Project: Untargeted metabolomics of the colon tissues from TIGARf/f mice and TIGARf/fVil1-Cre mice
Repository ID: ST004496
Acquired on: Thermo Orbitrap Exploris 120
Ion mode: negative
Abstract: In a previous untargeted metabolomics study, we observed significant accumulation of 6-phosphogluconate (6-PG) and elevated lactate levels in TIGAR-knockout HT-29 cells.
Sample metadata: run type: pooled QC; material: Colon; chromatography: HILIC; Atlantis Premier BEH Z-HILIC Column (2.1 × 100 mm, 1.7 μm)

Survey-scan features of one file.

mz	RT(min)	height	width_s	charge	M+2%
179.056	5.41	3.8e5	2	-	-
111.020	5.41	1.6e5	8	-	-
730.929	5.41	2.7e4	11	-	-
181.009	5.41	2.5e4	44	-	-
203.023	5.42	1.8e5	6	-	-
471.920	5.42	2.6e4	15	-	-
715.038	5.42	2.5e4	10	-	-
96.970	5.43	1.5e5	27	-	-
179.056	5.43	4.0e5	1	-	-
246.981	5.44	8.5e4	49	-	-
680.958	5.44	2.5e4	8	-	-
119.947	5.45	1.6e5	21	-	-
658.000	5.45	2.7e4	9	-	-
126.905	5.45	1.9e5	1	-	-
203.074	5.45	2.4e4	8	-	-
118.016	5.46	3.1e4	4	-	-
550.949	5.46	6.6e4	52	-	-
116.972	5.47	1.7e5	3	-	-
449.938	5.47	3.0e4	11	-	-
154.062	5.48	2.8e4	5	-	-
96.970	5.48	2.0e5	2	-	-
93.009	5.48	2.3e4	5	-	-
567.126	5.48	2.3e4	4	-	-
133.014	5.49	3.8e5	3	-	-
181.072	5.49	2.5e4	14	-	-
145.051	5.49	5.9e4	6	-	-
284.029	5.49	2.5e4	4	-	-
544.941	5.49	2.4e4	15	-	-
174.041	5.50	2.5e4	3	-	-
78.959	5.50	1.8e5	12	-	-
367.935	5.50	4.4e4	12	-	-
531.941	5.50	2.6e4	4	-	-
128.035	5.51	4.1e5	4	-	-
85.004	5.51	2.5e5	4	-	-
96.970	5.51	2.0e5	3	-	-
763.998	5.51	3.8e4	5	-	-
569.897	5.51	2.6e4	9	-	-
171.103	5.51	2.3e4	14	-	-
179.056	5.52	4.2e5	6	-	-
318.512	5.52	3.3e5	7	-	-
639.034	5.52	3.6e4	8	-	-
651.900	5.52	2.4e4	5	-	-
133.014	5.53	4.1e5	3	-	-
120.032	5.53	1.8e5	12	-	-
203.023	5.53	1.6e5	3	-	-
155.947	5.53	2.4e4	36	-	-
660.013	5.53	1.4e5	9	1	-
250.985	5.53	4.3e4	5	-	-
128.035	5.53	3.8e5	1	-	-
638.031	5.53	2.4e5	9	-	-
96.970	5.53	2.3e5	2	-	-
681.995	5.53	1.0e5	7	1	-
135.031	5.53	5.3e4	5	-	-
73.030	5.54	2.2e5	6	-	-
78.959	5.54	1.8e5	2	-	-
171.006	5.54	2.7e4	3	-	-
111.020	5.54	1.5e5	6	-	-
85.004	5.55	3.5e5	1	-	-
117.019	5.55	1.5e5	3	-	-
319.014	5.55	7.2e4	6	-	-
347.039	5.55	6.0e4	3	-	-
99.009	5.55	4.8e4	25	-	-
128.035	5.56	4.2e5	3	-	-
606.898	5.56	2.4e4	7	-	-
606.074	5.56	5.2e4	2	-	-
135.031	5.56	4.9e4	2	-	-
191.020	5.58	1.4e5	9	-	-
826.242	5.58	2.3e4	3	-	-
814.950	5.58	2.7e4	4	-	-
298.932	5.59	2.9e4	9	-	-
110.025	5.59	2.5e4	8	-	-
85.004	5.59	2.6e5	5	-	-
218.006	5.59	2.5e4	34	-	-
338.974	5.59	2.4e4	3	-	-
126.905	5.60	1.8e5	3	-	-
111.020	5.61	1.7e5	5	-	-
741.190	5.61	5.0e4	7	-	-
131.035	5.61	2.7e4	6	-	-
660.926	5.61	2.3e4	5	-	-
496.919	5.61	4.4e4	19	-	-
139.985	5.61	2.5e4	10	-	-
110.036	5.61	2.5e4	23	-	-
179.056	5.62	4.3e5	5	-	-
115.004	5.62	2.4e5	13	-	-
587.889	5.62	2.7e4	18	-	-
224.166	5.62	2.6e4	7	-	-
718.789	5.62	2.3e4	2	-	-
74.025	5.62	2.6e5	11	-	-
114.056	5.62	1.7e5	31	-	-
326.111	5.62	7.8e4	146	-	-
631.936	5.62	3.5e4	7	-	-
828.115	5.62	2.8e4	9	-	-
168.043	5.62	2.4e4	14	-	-
594.897	5.62	2.4e4	4	-	-
762.169	5.62	7.5e4	8	-	-
135.031	5.62	5.8e4	3	-	-
566.625	5.62	5.8e4	8	2	-
748.921	5.62	3.1e4	6	-	-
446.952	5.62	2.5e4	13	-	-
130.087	5.63	1.7e5	20	-	-
